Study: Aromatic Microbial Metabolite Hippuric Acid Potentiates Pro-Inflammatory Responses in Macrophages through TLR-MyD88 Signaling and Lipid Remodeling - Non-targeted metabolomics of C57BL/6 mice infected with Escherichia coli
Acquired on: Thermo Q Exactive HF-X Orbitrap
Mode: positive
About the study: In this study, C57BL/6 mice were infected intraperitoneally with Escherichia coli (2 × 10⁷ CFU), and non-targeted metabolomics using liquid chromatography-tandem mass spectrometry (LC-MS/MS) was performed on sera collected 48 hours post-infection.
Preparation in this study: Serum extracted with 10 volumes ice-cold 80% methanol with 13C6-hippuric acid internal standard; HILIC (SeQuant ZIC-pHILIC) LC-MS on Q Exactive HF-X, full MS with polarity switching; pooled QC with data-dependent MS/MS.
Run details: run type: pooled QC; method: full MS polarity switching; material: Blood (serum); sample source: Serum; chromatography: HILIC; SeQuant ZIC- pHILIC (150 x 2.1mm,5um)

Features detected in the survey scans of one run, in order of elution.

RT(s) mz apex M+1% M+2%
322 166.0687 5.7e5 - -
322 151.1444 4.4e5 - -
322 332.1860 2.8e5 - -
324 166.0821 1.4e6 - -
324 68.1297 1.1e6 - -
324 66.1156 8.5e5 - -
324 207.1133 5.7e5 - -
324 166.0795 4.9e5 - -
324 114.0729 3.0e5 - -
324 146.0815 2.6e5 - -
325 149.0237 6.1e6 - -
325 194.0850 6.0e6 - -
325 131.0494 2.0e6 - -
325 91.0545 1.7e6 - -
325 111.0814 1.0e6 - -
325 128.1016 8.5e5 - -
325 153.0662 4.8e5 - -
325 212.1005 3.7e5 - -
325 167.1070 3.3e5 - -
325 190.0867 3.2e5 - -
325 105.0701 3.0e5 - -
325 176.1184 2.8e5 - -
326 118.0654 1.9e6 10 15
326 149.0601 1.6e6 - -
326 144.0811 1.3e6 - -
326 167.0839 7.5e5 - -
326 145.1056 6.8e5 - -
326 331.1656 6.5e5 - -
326 221.0925 4.4e5 - -
326 213.0949 3.1e5 - -
326 163.0757 3.1e5 - -
326 128.0709 2.7e5 - -
327 169.2574 9.8e5 - -
327 85.1267 3.9e5 - -
327 85.1394 3.6e5 - -
328 175.1105 2.8e6 - -
328 404.2184 1.0e6 - -
328 155.0455 4.5e5 - -
328 246.1340 3.4e5 - -
328 166.0994 3.2e5 - -
329 166.0826 2.0e6 - -
329 131.0494 1.7e6 10 -
329 166.1046 7.5e5 - -
329 377.1745 6.8e5 - -
329 166.0740 5.8e5 - -
330 114.0665 6.4e6 - -
330 58.0654 3.8e5 - -
330 156.0771 3.6e5 - -
330 188.0686 3.1e5 - -
331 168.1236 6.7e6 - -
331 166.0919 8.4e5 - -
331 120.0845 4.2e5 - -
331 120.0708 2.9e5 - -
333 122.0814 1.6e6 - -
333 211.0694 1.4e6 - -
333 172.0607 1.0e6 - -
333 496.3405 8.4e5 - -
333 61.0434 5.4e5 - -
333 276.1810 5.0e5 - -
333 123.0555 4.7e5 - -
333 121.0776 3.7e5 - -
333 93.0701 3.4e5 - -
333 166.0964 2.9e5 - -
334 141.0662 2.2e6 6 -
334 354.1663 1.9e6 20 -
334 419.3160 9.0e5 - -
334 120.0837 6.6e5 - -
334 233.1136 5.1e5 - -
334 106.0865 3.0e5 - -
335 102.0665 4.9e6 - -
335 61.0367 6.9e5 - -
335 364.1935 3.9e5 - -
335 101.0712 3.3e5 - -
336 135.1018 6.5e6 - -
336 169.1267 4.6e5 - -
337 186.1129 4.2e5 - -
338 114.0917 5.5e6 - -
338 102.0665 4.6e6 - -
338 122.0814 1.9e6 - -
338 173.0812 6.0e5 - -
338 267.1343 3.0e5 - -
338 60.0447 2.7e5 - -
339 110.0716 9.0e5 - -
340 195.1231 5.8e6 - -
340 83.0606 1.4e6 - -
340 147.0556 4.0e5 - -
340 184.0642 3.3e5 - -
342 135.1019 6.2e6 - -
342 166.0833 5.4e5 - -
342 455.1889 5.2e5 - -
343 152.1285 2.4e6 - -
343 180.1598 4.7e5 - -
343 74.0602 3.4e5 - -
343 108.0480 3.2e5 - -
343 218.1108 3.0e5 - -
343 236.1133 2.8e5 - -
344 61.0390 1.2e6 - -
344 61.0437 5.8e5 - -
344 276.1017 5.5e5 - -
345 149.0237 6.3e6 - -
345 228.0982 4.5e6 13 -
345 148.0608 4.8e5 - -
345 123.0555 4.1e5 - -
346 141.1138 6.4e6 - -
346 172.0971 6.9e5 - -
346 61.0440 6.0e5 - -
346 342.2028 3.4e5 - -
347 76.0759 5.8e6 - -
347 85.0287 2.7e6 - -
347 174.1129 5.9e5 - -
347 228.1963 4.5e5 - -
347 107.0705 4.0e5 - -
348 292.1506 1.4e6 - -
348 111.0556 4.1e5 - -
348 79.0214 4.1e5 - -
348 120.0658 3.6e5 - -
348 64.0160 3.3e5 - -
348 154.0727 3.0e5 - -
349 220.1184 6.5e5 - -
349 126.0665 6.1e5 - -
349 179.0052 4.9e5 - -
349 61.0438 4.5e5 - -
351 496.3404 2.3e6 - -
351 262.1653 1.9e6 17 -
351 204.1127 3.9e5 - -
351 152.0710 3.0e5 - -
353 195.1232 5.5e6 - -
353 84.0446 2.6e6 - -
353 146.9807 4.3e5 - -
354 241.1551 1.5e6 18 -
354 304.2486 7.4e5 - -
355 85.0286 6.1e6 - -
355 147.0768 2.3e6 - -
355 190.0907 1.7e6 - -
355 142.1172 4.4e5 - -
355 143.1070 4.0e5 - -
355 420.3193 3.8e5 - -
355 158.0816 3.3e5 - -
355 148.0971 3.3e5 - -
356 118.0757 3.1e6 - -
356 89.0599 1.1e6 - -
356 204.1461 1.0e6 - -
356 204.0990 9.2e5 - -
356 118.4605 7.5e5 - -
356 117.7141 7.4e5 - -
356 212.0993 7.3e5 - -
356 258.1089 5.2e5 - -
356 399.2511 4.2e5 - -
356 117.0916 3.7e5 - -
356 116.0709 3.7e5 - -
357 172.0608 1.7e6 - -
358 171.0768 8.8e5 - -
358 204.1051 7.7e5 - -
360 320.1819 1.8e6 - -
360 204.1134 1.2e6 - -
360 193.1552 8.5e5 - -
360 114.0553 5.3e5 - -
360 213.0946 3.6e5 - -
361 204.1292 5.1e6 - -
361 145.0499 1.8e6 - -
361 204.0996 1.7e6 - -
361 202.2117 1.6e6 - -
361 326.3785 5.5e5 - -
361 204.9742 3.9e5 - -
362 119.0836 4.9e6 - -
362 204.1177 4.4e6 - -
362 235.1656 4.2e6 16 -
362 204.1330 1.4e6 - -
362 204.1094 8.4e5 - -
362 131.0536 6.1e5 - -
362 144.1387 5.0e5 - -
363 204.1185 3.9e6 - -
363 118.0939 2.5e6 - -
363 204.1157 2.0e6 - -
363 204.1468 1.6e6 - -
364 118.0960 4.2e6 - -
364 144.1022 2.7e6 - -
364 58.0653 2.7e6 - -
364 133.0992 1.3e6 - -
364 321.2025 1.1e6 - -
364 59.0731 8.7e5 - -
364 118.1055 6.5e5 - -
364 100.1120 3.6e5 - -
364 288.1923 3.0e5 - -
365 51.0305 5.4e6 - -
365 132.0991 2.8e6 - -
365 205.1211 2.1e6 - -
365 132.1142 9.3e5 - -
365 117.7143 6.2e5 - -
365 59.0725 4.5e5 - -
365 263.1970 4.5e5 - -
365 203.2780 3.9e5 - -
365 147.0556 3.0e5 - -
366 124.0971 1.0e6 - -
366 58.0646 8.5e5 - -
366 208.0609 8.0e5 - -
366 150.0270 7.5e5 - -
366 51.2809 7.2e5 - -
366 162.0553 5.7e5 - -
366 51.2813 5.3e5 - -
367 212.0886 9.1e5 - -
367 102.0553 5.5e5 - -
367 210.0798 4.8e5 - -
367 228.1236 4.5e5 - -
369 204.1006 1.3e6 - -
369 173.1289 9.5e5 - -
369 204.1413 7.9e5 - -
369 383.2181 3.4e5 - -
370 370.2341 1.5e6 28 -
370 132.0896 1.0e6 - -
370 142.1172 5.8e5 - -
370 204.1491 4.9e5 - -
370 289.1509 3.7e5 - -
370 330.1704 3.6e5 - -
371 118.0755 2.1e6 - -
371 133.0992 1.1e6 - -
371 496.3404 5.9e5 - -
371 313.1761 5.3e5 - -
371 206.0453 3.7e5 - -
371 339.1554 3.3e5 - -
371 147.0807 3.2e5 - -
371 332.1861 3.0e5 - -
371 420.3195 2.8e5 - -
372 118.0968 2.2e6 - -
372 212.0896 1.2e6 - -
372 75.0555 3.5e5 - -
373 84.0810 1.2e6 - -
373 148.0608 3.9e5 - -
373 127.0746 3.1e5 - -
373 344.2284 3.0e5 - -
373 242.1583 2.9e5 - -
374 162.0764 1.2e6 - -
374 173.0812 8.3e5 - -
374 333.1695 3.0e5 - -
375 136.1053 4.9e5 - -
375 342.2029 3.3e5 - -
375 123.0556 2.9e5 - -
376 144.9825 1.1e6 - -
376 256.1660 4.3e5 - -
376 85.0763 3.0e5 - -
378 114.0917 5.7e6 - -
378 195.1232 4.7e6 - -
378 269.0884 8.0e5 - -
378 215.0946 5.6e5 - -
379 172.1165 1.3e6 13 -
380 202.1191 6.1e6 8 -
380 137.0461 3.7e6 - -
380 129.0661 1.9e6 - -
380 186.1129 6.1e5 - -
380 286.1055 4.7e5 - -
380 139.1159 3.1e5 - -
381 190.1078 5.3e6 - -
381 199.1697 6.6e5 - -
381 146.9807 4.7e5 - -
381 168.0693 4.5e5 - -
381 79.0214 4.4e5 - -
381 193.0952 3.2e5 - -
381 158.0816 3.2e5 - -
381 127.1121 2.8e5 - -
381 155.0454 2.6e5 - -
382 212.1007 1.4e6 - -
382 107.0705 5.5e5 - -
382 306.1664 3.4e5 - -
382 267.1723 3.0e5 - -
383 212.0898 1.4e6 - -
383 134.1065 1.4e6 - -
383 199.0640 1.3e6 - -
383 115.0757 4.9e5 - -
383 350.2072 2.9e5 - -
383 473.2137 2.7e5 - -
384 209.0926 5.8e6 - -
384 343.1902 1.9e6 - -
384 138.1160 1.7e6 - -
384 69.0701 1.1e6 - -
384 133.0995 1.0e6 - -
384 111.0668 5.3e5 - -
384 141.0914 3.1e5 - -
384 99.0556 2.7e5 - -
385 226.1078 3.1e5 - -
385 85.0762 2.9e5 - -
385 169.1227 2.8e5 - -
387 133.0992 9.0e5 - -
388 132.1108 6.0e5 - -
388 91.1072 4.4e5 - -
388 125.0713 2.8e5 - -
389 133.0320 3.5e6 - -
389 239.1064 5.1e5 - -
389 338.3421 4.7e5 - -
389 212.0698 4.0e5 - -
389 146.0604 4.0e5 - -
389 129.1049 3.8e5 - -
389 365.2075 3.7e5 - -
389 257.1500 3.4e5 - -
390 114.0917 6.2e6 - -
390 151.0968 6.0e6 - -
390 192.0659 1.5e6 - -
390 94.0654 1.0e6 - -
390 132.1145 8.9e5 - -
390 136.0760 7.0e5 - -
390 100.0508 6.9e5 - -
390 80.0497 6.8e5 - -
390 193.1340 6.5e5 - -
390 118.0655 5.7e5 - -
390 153.0410 5.1e5 - -
390 212.1196 4.6e5 - -
390 231.0745 3.6e5 - -
390 82.0653 3.3e5 - -
390 399.2512 3.0e5 - -
390 120.0447 2.9e5 - -
391 496.3405 1.4e6 - -
391 182.1028 1.0e6 - -
391 520.3405 8.1e5 - -
391 369.0091 3.7e5 - -
392 104.0532 2.9e6 - -
392 212.0896 1.6e6 - -
392 240.1428 8.0e5 - -
392 213.1238 7.0e5 - -
392 201.0875 6.7e5 - -
392 176.1285 5.6e5 - -
392 126.0553 5.1e5 - -
392 221.0925 4.8e5 - -
392 159.0768 4.4e5 - -
393 286.0764 3.4e5 - -
393 138.0521 3.3e5 - -
395 218.1140 1.0e6 - -
395 149.0601 4.0e5 - -
395 174.1241 3.4e5 - -
395 198.1130 2.8e5 - -
396 318.1915 6.2e5 - -
396 152.0628 5.3e5 - -
396 250.0514 5.0e5 - -
396 246.1340 2.7e5 - -
397 104.0531 6.6e6 6 -
398 659.3366 4.4e5 35 -
399 157.0612 1.6e6 7 -
399 130.0615 1.3e6 - -
399 224.1133 1.1e6 - -
399 222.1258 8.6e5 - -
399 286.1150 5.0e5 - -
399 140.1437 4.6e5 - -
399 445.1657 3.4e5 - -
399 162.1128 3.0e5 - -
400 141.1138 5.9e6 - -
401 88.0759 4.1e6 - -
401 151.0582 1.7e6 - -
401 83.0606 1.3e6 - -
401 61.0109 6.2e5 - -
401 150.0723 3.8e5 - -
402 87.0266 1.1e6 - -
402 56.0498 7.5e5 - -
402 316.1759 5.2e5 - -
402 107.0657 4.8e5 - -
402 157.0719 4.3e5 - -
402 174.1129 3.9e5 - -
402 140.0447 3.4e5 - -
402 371.1490 2.8e5 - -
404 141.1138 6.1e6 - -
404 139.0506 4.0e6 7 -
404 212.0904 1.4e6 - -
404 212.0906 1.2e6 - -
404 106.0489 4.6e5 - -
404 388.1905 4.6e5 - -
404 58.0654 4.5e5 - -
404 134.0604 2.8e5 - -
404 91.0400 2.8e5 - -
405 138.0491 6.7e6 - -
405 155.0692 2.3e6 - -
405 109.0636 2.1e6 - -
405 102.0553 2.1e6 - -
405 201.0527 1.1e6 - -
405 361.1466 1.1e6 - -
405 423.1834 4.7e5 - -
405 155.0755 3.5e5 - -
405 228.0361 2.7e5 - -
406 155.1070 5.3e5 - -
407 139.0506 4.4e6 6 -
407 150.0624 1.5e6 - -
407 151.0558 6.7e5 - -
407 150.0651 4.4e5 - -
407 153.0579 3.8e5 - -
407 150.0496 3.1e5 - -
407 367.1605 3.0e5 - -
408 195.1232 3.8e6 - -
408 315.1589 1.3e6 - -
408 156.0766 4.2e5 - -
408 333.1694 2.6e5 - -
409 151.0968 5.7e6 - -
409 119.0165 1.9e6 - -
409 136.0430 9.3e5 - -
409 173.0925 8.5e5 - -
409 112.0872 7.4e5 - -
409 150.0690 3.7e5 - -
409 111.0444 2.9e5 - -
409 134.0815 2.8e5 - -
410 114.0917 6.2e6 - -
410 391.2847 4.3e5 - -
411 188.1285 1.7e6 7 -
411 104.0687 1.3e6 - -
411 104.0614 4.4e5 - -
414 487.1791 1.6e6 20 -
